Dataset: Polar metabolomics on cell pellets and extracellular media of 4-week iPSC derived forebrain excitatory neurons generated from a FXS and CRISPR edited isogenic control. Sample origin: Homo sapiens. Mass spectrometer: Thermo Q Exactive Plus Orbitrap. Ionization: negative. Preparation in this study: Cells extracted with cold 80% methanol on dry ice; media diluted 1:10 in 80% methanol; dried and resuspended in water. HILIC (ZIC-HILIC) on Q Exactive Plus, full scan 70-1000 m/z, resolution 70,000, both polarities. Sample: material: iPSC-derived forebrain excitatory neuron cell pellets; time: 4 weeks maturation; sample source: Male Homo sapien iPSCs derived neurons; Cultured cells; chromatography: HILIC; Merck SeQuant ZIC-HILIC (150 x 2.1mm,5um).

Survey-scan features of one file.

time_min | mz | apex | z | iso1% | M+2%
8.78 | 136.051 | 4.3e5 | - | - | -
8.78 | 157.051 | 3.8e5 | - | - | -
8.78 | 107.024 | 3.0e5 | - | - | -
8.78 | 186.078 | 2.7e5 | - | - | -
8.78 | 108.019 | 2.5e5 | - | - | -
8.78 | 90.008 | 2.5e5 | - | - | -
8.78 | 175.062 | 2.5e5 | - | - | -
8.78 | 93.008 | 2.2e5 | - | - | -
8.78 | 162.066 | 2.2e5 | - | - | -
8.78 | 138.066 | 2.0e5 | - | - | -
8.78 | 125.034 | 1.9e5 | - | - | -
8.78 | 149.046 | 1.9e5 | - | - | -
8.78 | 202.072 | 1.8e5 | - | - | -
8.78 | 172.062 | 1.8e5 | - | - | -
8.78 | 189.078 | 1.7e5 | - | - | -
8.78 | 144.056 | 1.4e5 | - | - | -
8.78 | 146.071 | 1.4e5 | - | - | -
8.78 | 177.077 | 1.3e5 | - | - | -
8.78 | 184.062 | 1.3e5 | - | - | -
8.78 | 164.046 | 1.2e5 | - | - | -
8.78 | 173.082 | 1.1e5 | - | - | -
8.78 | 152.046 | 1.1e5 | - | - | -
8.78 | 96.055 | 1.1e5 | - | - | -
8.78 | 174.066 | 1.0e5 | - | - | -
8.78 | 139.050 | 9.9e4 | - | - | -
8.78 | 123.019 | 9.7e4 | - | - | -
8.78 | 166.061 | 9.5e4 | - | - | -
8.78 | 165.077 | 9.3e4 | - | - | -
8.78 | 134.071 | 8.6e4 | - | - | -
8.78 | 204.089 | 8.4e4 | - | - | -
8.78 | 133.059 | 8.2e4 | - | - | -
8.78 | 191.056 | 7.9e4 | - | - | -
8.78 | 188.057 | 7.5e4 | - | - | -
8.78 | 320.988 | 7.5e4 | - | - | -
8.78 | 162.078 | 7.0e4 | - | - | -
8.78 | 80.010 | 6.8e4 | - | - | -
8.78 | 126.019 | 6.4e4 | - | - | -
8.78 | 119.060 | 6.2e4 | - | - | -
8.78 | 96.984 | 5.8e4 | - | - | -
8.78 | 149.071 | 5.4e4 | - | - | -
8.78 | 255.101 | 5.4e4 | - | - | -
8.80 | 300.049 | 4.6e5 | 1 | 10 | 1
8.80 | 171.067 | 3.3e5 | - | - | -
8.80 | 159.067 | 2.9e5 | - | - | -
8.80 | 187.062 | 1.9e5 | - | - | -
8.80 | 160.051 | 1.6e5 | - | - | -
8.80 | 198.078 | 1.5e5 | - | - | -
8.80 | 116.024 | 1.2e5 | - | - | -
8.80 | 190.073 | 1.1e5 | - | - | -
8.80 | 158.046 | 1.1e5 | - | - | -
8.80 | 177.040 | 9.8e4 | - | - | -
8.80 | 196.062 | 8.0e4 | - | - | -
8.80 | 212.094 | 7.8e4 | - | - | -
8.80 | 200.057 | 7.5e4 | - | - | -
8.80 | 548.116 | 7.4e4 | 1 | 9 | -
8.80 | 243.099 | 7.1e4 | - | - | -
8.80 | 135.970 | 6.6e4 | - | - | -
8.80 | 215.067 | 6.4e4 | - | - | -
8.80 | 232.084 | 6.1e4 | - | - | -
8.80 | 237.089 | 6.0e4 | - | - | -
8.80 | 240.089 | 6.0e4 | - | - | -
8.80 | 226.073 | 5.9e4 | - | - | -
8.80 | 102.018 | 5.7e4 | - | - | -
8.80 | 241.084 | 5.3e4 | - | - | -
8.81 | 239.115 | 8.1e4 | 1 | 7 | -
8.82 | 171.006 | 4.3e5 | - | - | -
8.82 | 334.126 | 3.8e5 | 1 | 15 | 2
8.82 | 337.079 | 6.6e4 | - | - | -
8.85 | 99.007 | 3.6e5 | - | - | -
8.85 | 115.050 | 6.6e4 | - | - | -
8.85 | 88.003 | 5.3e4 | - | - | -
8.87 | 131.034 | 1.9e5 | - | - | -
8.87 | 415.077 | 6.0e4 | - | - | -
8.87 | 140.034 | 5.3e4 | - | - | -
8.90 | 604.132 | 1.0e5 | - | - | -
8.92 | 294.994 | 9.0e4 | - | - | -
8.92 | 103.998 | 8.6e4 | - | - | -
8.92 | 251.004 | 7.3e4 | - | - | -
8.93 | 390.982 | 6.8e4 | 1 | 23 | -
8.94 | 175.024 | 1.3e5 | - | - | -
8.94 | 372.971 | 7.8e4 | 1 | 11 | -
8.95 | 429.059 | 1.3e5 | 1 | 17 | -
8.95 | 323.029 | 1.2e5 | 1 | 14 | -
8.97 | 487.101 | 4.7e5 | 1 | 17 | -
8.97 | 192.017 | 4.5e5 | - | - | -
8.97 | 165.040 | 4.5e5 | - | - | -
8.97 | 99.007 | 4.3e5 | - | - | -
8.97 | 73.028 | 2.9e5 | - | - | -
8.97 | 401.058 | 1.9e5 | - | - | -
8.97 | 288.006 | 1.5e5 | - | - | -
8.97 | 443.047 | 1.3e5 | 1 | 14 | -
8.97 | 383.047 | 1.1e5 | - | - | -
8.97 | 231.998 | 6.4e4 | - | - | -
8.97 | 211.025 | 5.9e4 | - | - | -
8.97 | 232.010 | 3.2e5 | 1 | 2 | -
8.97 | 289.995 | 9.8e4 | - | - | -
8.99 | 121.028 | 3.9e5 | 1 | 11 | -
8.99 | 120.980 | 2.6e5 | - | - | -
8.99 | 391.033 | 1.5e5 | - | - | -
8.99 | 419.069 | 1.5e5 | - | - | -
